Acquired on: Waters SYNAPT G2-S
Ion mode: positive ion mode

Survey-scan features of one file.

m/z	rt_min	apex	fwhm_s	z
158.092	6.94	1.2e3	15	-
166.086	6.94	1.0e3	14	-
341.185	6.94	8.9e2	10	-
247.128	6.94	6.4e2	12	-
276.155	6.94	4.1e2	7	-
149.026	6.96	8.8e2	10	-
291.143	6.96	6.3e2	9	-
326.170	6.98	1.5e3	10	1
182.081	6.98	7.3e2	20	-
201.122	6.98	5.8e2	11	-
166.052	6.98	5.4e2	8	-
210.076	6.98	4.7e2	20	-
132.011	6.98	3.9e2	9	-
547.106	7.02	6.7e2	5	-
432.180	7.02	4.1e2	9	-
446.132	7.02	3.8e2	14	-
302.086	7.04	1.3e3	8	1
230.114	7.04	8.0e2	13	-
526.176	7.04	7.3e2	10	-
299.109	7.04	5.9e2	8	-
385.146	7.04	5.7e2	14	-
227.092	7.04	5.7e2	8	-
281.111	7.04	5.3e2	6	-
171.065	7.04	4.9e2	5	-
359.123	7.04	4.0e2	9	-
289.230	7.06	9.7e2	11	-
375.097	7.06	7.9e2	8	-
745.265	7.06	5.9e2	16	-
170.081	7.06	5.4e2	11	-
325.175	7.06	4.2e2	13	-
117.054	7.06	3.7e2	9	-
255.101	7.06	3.6e2	12	-
284.330	7.07	1.4e3	118	-
475.125	7.07	1.4e3	9	-
315.084	7.07	1.2e3	14	-
519.113	7.07	1.1e3	9	-
401.120	7.07	8.4e2	20	-
198.112	7.07	7.9e2	23	-
132.065	7.07	7.2e2	9	-
831.303	7.07	5.1e2	14	-
433.123	7.07	4.1e2	5	-
211.107	7.07	3.5e2	11	-
213.123	7.09	1.2e3	9	-
280.091	7.09	9.3e2	8	-
401.117	7.09	9.2e2	15	-
338.170	7.09	8.9e2	5	-
314.082	7.09	6.0e2	8	-
738.374	7.09	5.8e2	10	1
643.254	7.09	4.0e2	10	-
221.018	7.09	3.7e2	5	-
296.064	7.11	1.0e3	7	-
331.161	7.11	9.6e2	6	-
239.102	7.11	7.8e2	9	-
687.199	7.11	6.7e2	22	-
259.114	7.11	6.3e2	7	-
118.086	7.11	5.5e2	10	-
446.136	7.11	5.1e2	9	-
256.081	7.11	5.0e2	16	-
299.149	7.11	4.7e2	11	-
275.102	7.11	4.6e2	13	-
227.108	7.11	3.7e2	10	-
392.243	7.11	3.6e2	21	-
255.136	7.11	3.5e2	11	-
471.181	7.11	3.5e2	17	-
233.149	7.12	1.6e3	7	1
187.108	7.12	1.2e3	6	-
332.095	7.12	1.0e3	6	-
345.175	7.12	9.7e2	6	1
292.101	7.12	8.6e2	8	1
109.076	7.12	8.1e2	25	-
302.182	7.12	8.0e2	7	-
343.159	7.12	7.2e2	6	-
348.068	7.12	6.3e2	8	-
610.315	7.12	5.5e2	10	1
128.070	7.12	5.3e2	11	-
167.034	7.12	4.9e2	10	-
276.123	7.12	4.6e2	6	-
289.138	7.12	4.3e2	5	-
423.197	7.12	4.1e2	28	-
232.081	7.12	4.0e2	9	-
311.121	7.12	3.9e2	6	-
141.102	7.12	3.6e2	9	-
342.154	7.14	1.7e3	9	-
535.086	7.14	1.4e3	9	-
379.119	7.14	8.2e2	11	-
330.190	7.14	8.2e2	8	-
422.098	7.14	7.5e2	8	-
270.064	7.14	5.2e2	8	-
121.028	7.14	4.7e2	9	-
197.080	7.14	4.7e2	10	-
426.197	7.14	4.5e2	9	-
453.142	7.16	1.2e3	8	-
491.097	7.16	1.1e3	9	-
497.131	7.16	1.1e3	8	-
332.092	7.16	1.1e3	11	-
362.216	7.16	9.3e2	7	-
275.068	7.16	8.7e2	9	-
393.168	7.16	6.0e2	5	-
341.188	7.16	4.7e2	7	-
688.194	7.16	4.6e2	12	-
351.102	7.16	4.6e2	7	-
395.093	7.16	3.6e2	18	-
285.333	7.16	3.4e2	11	-
252.143	7.18	1.5e3	18	1
407.183	7.18	1.5e3	6	1
128.107	7.18	7.6e2	19	-
145.049	7.18	7.3e2	22	-
126.102	7.18	7.1e2	21	-
325.109	7.18	4.0e2	10	-
147.121	7.18	4.0e2	6	-
267.692	7.19	4.8e2	8	-
175.082	7.19	4.6e2	13	-
762.220	7.19	4.2e2	12	-
267.110	7.21	4.7e2	10	3
267.546	7.21	3.6e2	11	-
138.022	7.21	3.5e2	7	-
267.173	7.23	4.6e2	10	-
377.144	7.23	4.3e2	10	-
267.356	7.23	3.5e2	9	-
267.644	7.24	7.4e2	8	-
267.699	7.24	7.2e2	9	-
626.312	7.24	5.0e2	11	-
267.564	7.24	4.8e2	12	-
267.553	7.24	4.7e2	7	-
596.300	7.24	4.2e2	10	-
267.595	7.24	4.1e2	9	-
132.011	7.24	3.5e2	6	-
239.137	7.24	3.5e2	13	-
249.123	7.26	1.5e3	10	-
267.656	7.26	5.7e2	10	-
221.128	7.26	5.3e2	9	-
267.731	7.26	5.2e2	6	-
267.587	7.26	4.1e2	12	-
269.304	7.26	4.0e2	10	-
327.072	7.26	3.9e2	9	-
346.122	7.26	3.4e2	21	-
154.086	7.29	1.2e3	13	-
180.101	7.29	7.4e2	12	-
164.106	7.29	6.3e2	8	-
267.431	7.29	5.0e2	9	-
267.309	7.29	3.9e2	8	-
219.047	7.29	3.6e2	7	-
267.626	7.31	7.7e2	9	-
267.686	7.31	7.2e2	8	-
227.091	7.31	4.0e2	5	-
175.144	7.32	7.0e2	11	-
267.506	7.32	5.4e2	3	-
303.165	7.34	6.6e2	5	-
302.085	7.34	5.9e2	7	-
184.073	7.34	4.4e2	8	-
356.170	7.36	7.2e2	4	-
357.212	7.36	6.3e2	33	-
118.086	7.36	6.2e2	8	-
314.160	7.36	5.2e2	6	-
724.336	7.36	4.1e2	25	-
313.139	7.36	3.9e2	10	-
312.157	7.36	3.8e2	6	-
124.087	7.38	1.5e3	9	-
345.175	7.38	1.0e3	5	-
153.102	7.38	9.3e2	5	-
213.121	7.38	8.4e2	6	-
210.112	7.38	6.3e2	5	-
327.155	7.38	6.2e2	6	-
304.149	7.38	5.5e2	8	-
275.102	7.38	5.3e2	8	-
401.118	7.38	5.1e2	7	-
208.026	7.38	4.9e2	5	-
133.063	7.38	4.1e2	6	-
198.112	7.38	4.1e2	9	-
136.061	7.38	4.0e2	7	-
138.054	7.38	3.9e2	10	-
171.112	7.39	1.5e3	5	-
147.112	7.39	1.3e3	5	-
132.065	7.39	1.2e3	8	-
330.189	7.39	8.5e2	3	-
279.092	7.39	5.5e2	11	-
299.109	7.39	5.4e2	8	-
197.044	7.39	4.0e2	7	-
348.067	7.39	3.5e2	7	-
190.017	7.39	3.5e2	10	-
226.107	7.41	1.5e3	8	-
213.123	7.41	8.1e2	8	-
332.094	7.41	5.5e2	7	-
638.299	7.41	5.3e2	11	-
295.128	7.41	4.8e2	8	-
836.233	7.41	4.8e2	12	1
167.034	7.41	4.5e2	6	-
274.091	7.43	1.5e3	8	-
459.194	7.43	1.1e3	4	-
357.164	7.43	1.0e3	6	-
331.160	7.43	8.7e2	8	-
292.102	7.43	8.1e2	6	-
275.159	7.43	7.0e2	7	-
259.100	7.43	6.5e2	5	-
286.140	7.43	6.4e2	9	-
276.190	7.43	6.1e2	4	-
315.084	7.43	5.8e2	8	-
724.339	7.43	5.0e2	5	-
626.313	7.43	5.0e2	4	-
196.060	7.43	4.9e2	8	-
166.123	7.43	4.6e2	7	-
487.155	7.43	4.3e2	8	-
326.125	7.43	4.2e2	4	-
318.130	7.43	3.9e2	5	-
345.155	7.43	3.5e2	7	-
393.168	7.44	1.5e3	5	1
268.302	7.44	4.4e2	8	-
215.139	7.44	3.6e2	8	-
267.594	7.46	4.9e2	8	-
267.675	7.46	4.5e2	10	-
297.109	7.46	4.4e2	6	-
267.650	7.46	3.9e2	6	-
267.638	7.48	7.2e2	11	-
267.478	7.48	4.6e2	8	-
267.665	7.48	4.1e2	7	-
267.722	7.50	5.7e2	20	-
164.106	7.50	5.3e2	9	-
267.499	7.50	4.4e2	10	-
173.100	7.50	4.3e2	23	-
313.051	7.50	4.1e2	10	-
267.603	7.50	4.0e2	19	-
128.106	7.50	3.9e2	10	-
110.096	7.50	3.6e2	11	-
249.122	7.51	1.4e3	10	1
154.085	7.51	1.1e3	10	-
179.117	7.51	7.9e2	8	-
267.654	7.51	6.0e2	7	-
267.585	7.51	5.1e2	8	-
267.616	7.51	4.8e2	13	-
459.467	7.51	3.7e2	10	-
585.286	7.53	4.3e2	7	-
267.713	7.53	4.1e2	8	-
325.112	7.56	1.1e3	7	-
160.075	7.56	8.7e2	9	-
761.227	7.56	7.3e2	10	-
177.102	7.56	5.8e2	5	-
723.193	7.56	5.0e2	9	-
762.215	7.56	4.8e2	36	-
336.107	7.56	4.4e2	13	-
282.144	7.56	4.1e2	6	-
163.060	7.58	1.3e3	9	-
218.113	7.58	1.3e3	5	-
305.177	7.58	1.0e3	6	-
159.076	7.58	6.6e2	10	-
362.216	7.58	5.4e2	5	-
343.124	7.58	4.9e2	6	-
368.153	7.58	4.0e2	10	-
127.038	7.58	3.5e2	7	-
189.122	7.59	8.7e2	7	-
264.089	7.59	4.5e2	5	-
304.150	7.59	4.1e2	4	-
128.070	7.59	3.9e2	12	-
296.160	7.61	1.5e3	6	-
276.118	7.61	7.6e2	11	-
216.098	7.63	8.6e2	7	-
208.027	7.63	8.4e2	4	-
379.149	7.63	8.2e2	6	-
383.083	7.63	6.0e2	11	-
204.086	7.63	5.0e2	11	-
156.077	7.63	4.6e2	17	-
224.093	7.63	4.3e2	11	-
288.107	7.63	4.1e2	7	-
260.170	7.63	4.1e2	14	-
310.173	7.63	4.0e2	8	-
323.119	7.63	3.4e2	6	-
834.236	7.64	1.7e3	117	-
211.057	7.64	1.5e3	5	-
340.062	7.64	1.5e3	5	1
190.107	7.64	9.4e2	6	-
210.112	7.64	8.8e2	7	-
268.117	7.64	8.3e2	5	-
213.123	7.64	7.6e2	22	-
162.112	7.64	6.8e2	22	-
138.973	7.64	5.9e2	8	-
219.047	7.64	5.7e2	7	-
212.091	7.64	5.1e2	7	-
132.077	7.64	4.6e2	5	-
342.152	7.64	4.2e2	7	-
224.090	7.64	4.2e2	8	-
188.091	7.64	4.0e2	18	-
283.114	7.64	3.9e2	7	-
333.166	7.64	3.9e2	5	-
164.091	7.64	3.7e2	12	-
263.127	7.64	3.7e2	8	-
243.099	7.64	3.6e2	9	-
232.118	7.64	3.5e2	15	-
264.118	7.66	1.2e3	6	-
215.138	7.66	1.1e3	6	-
162.022	7.66	8.7e2	6	-
383.203	7.66	8.3e2	7	-
724.336	7.66	7.8e2	12	-
638.300	7.66	7.4e2	7	-
283.128	7.66	7.2e2	10	1
255.103	7.66	6.5e2	11	-
274.110	7.66	6.3e2	4	-
290.133	7.66	6.3e2	9	-
313.079	7.66	6.2e2	6	-
810.375	7.66	5.9e2	9	-
285.143	7.66	5.7e2	8	-
118.086	7.66	5.5e2	10	-
341.133	7.66	5.4e2	9	-
275.122	7.66	5.1e2	8	-
240.232	7.66	5.0e2	17	-
258.109	7.66	4.7e2	7	-
259.137	7.66	4.0e2	9	-
370.147	7.66	3.8e2	5	-
208.096	7.66	3.8e2	9	-
152.070	7.66	3.7e2	13	-
268.081	7.66	3.7e2	5	-
252.087	7.66	3.7e2	9	-
164.037	7.66	3.7e2	7	-
166.087	7.66	3.5e2	6	-
267.086	7.66	3.5e2	8	-
275.160	7.68	1.6e3	5	-
295.127	7.68	1.2e3	6	-
204.097	7.68	1.2e3	7	-
297.106	7.68	1.0e3	6	-
260.112	7.68	9.4e2	5	-
325.137	7.68	6.0e2	8	-
552.262	7.68	5.9e2	7	-
236.149	7.68	5.2e2	13	-
585.285	7.68	4.9e2	10	-
363.162	7.68	4.9e2	8	-
272.122	7.68	4.7e2	6	-
234.097	7.68	4.4e2	21	-
110.071	7.68	4.2e2	18	-
265.116	7.68	3.8e2	13	-
310.129	7.68	3.8e2	11	-
226.180	7.68	3.7e2	26	-
243.131	7.68	3.7e2	10	-
114.066	7.68	3.6e2	9	-
270.145	7.68	3.6e2	12	-
201.086	7.68	3.5e2	6	-
170.081	7.70	1.0e3	13	-
253.117	7.70	7.2e2	8	-
281.099	7.70	5.5e2	5	-
198.076	7.70	5.4e2	12	-
313.137	7.70	5.2e2	7	-
256.116	7.70	4.7e2	13	-
341.108	7.70	4.7e2	4	-
317.169	7.70	4.5e2	10	-
242.101	7.70	3.7e2	7	-
233.114	7.70	3.7e2	7	-
308.125	7.70	3.7e2	4	-
359.122	7.70	3.6e2	5	-
375.096	7.71	7.4e2	15	-
304.138	7.71	6.7e2	6	-
360.201	7.71	6.0e2	11	-
496.164	7.71	5.7e2	10	-
630.199	7.71	5.6e2	6	-
273.085	7.71	5.1e2	7	-
329.094	7.71	3.7e2	6	-
216.086	7.71	3.7e2	12	-
101.059	7.73	1.5e3	6	-
271.128	7.73	8.1e2	10	-
168.065	7.73	6.4e2	5	-
517.092	7.73	5.5e2	6	-
244.129	7.73	5.0e2	7	-
453.230	7.73	4.0e2	7	-
260.148	7.75	8.6e2	7	-
302.159	7.75	7.9e2	8	-
276.144	7.75	7.8e2	12	-
254.042	7.75	6.1e2	6	-
284.052	7.75	5.7e2	9	-
281.091	7.75	4.8e2	11	-
314.169	7.75	4.8e2	6	-
184.096	7.76	5.6e2	13	-
424.200	7.76	5.3e2	8	-
322.148	7.76	4.2e2	16	-
316.051	7.76	3.5e2	9	-
268.078	7.78	9.3e2	9	-
230.101	7.78	8.3e2	13	-
362.217	7.78	5.4e2	5	-
289.136	7.78	4.5e2	5	-
348.090	7.80	6.1e2	7	-
247.074	7.80	5.7e2	5	-
232.164	7.80	4.9e2	6	-
557.217	7.80	4.7e2	11	-
425.237	7.80	3.8e2	7	-
343.160	7.83	1.4e3	14	-
290.085	7.83	1.2e3	7	-
226.068	7.83	7.9e2	8	-
178.049	7.83	7.7e2	7	-
310.166	7.83	6.6e2	9	-
835.240	7.83	5.8e2	17	1
303.164	7.83	5.0e2	9	-
365.141	7.83	4.9e2	10	-
240.084	7.83	4.9e2	8	-
446.134	7.83	4.0e2	9	-
211.057	7.84	1.5e3	5	-
404.057	7.84	1.5e3	8	1
420.031	7.84	9.8e2	7	-
160.039	7.84	7.0e2	6	-
216.099	7.84	6.4e2	6	-
144.065	7.84	5.7e2	9	-
188.034	7.84	5.0e2	10	-
201.066	7.84	4.8e2	7	-
301.139	7.84	4.7e2	19	-
332.169	7.86	1.4e3	10	1
176.091	7.86	9.2e2	8	-
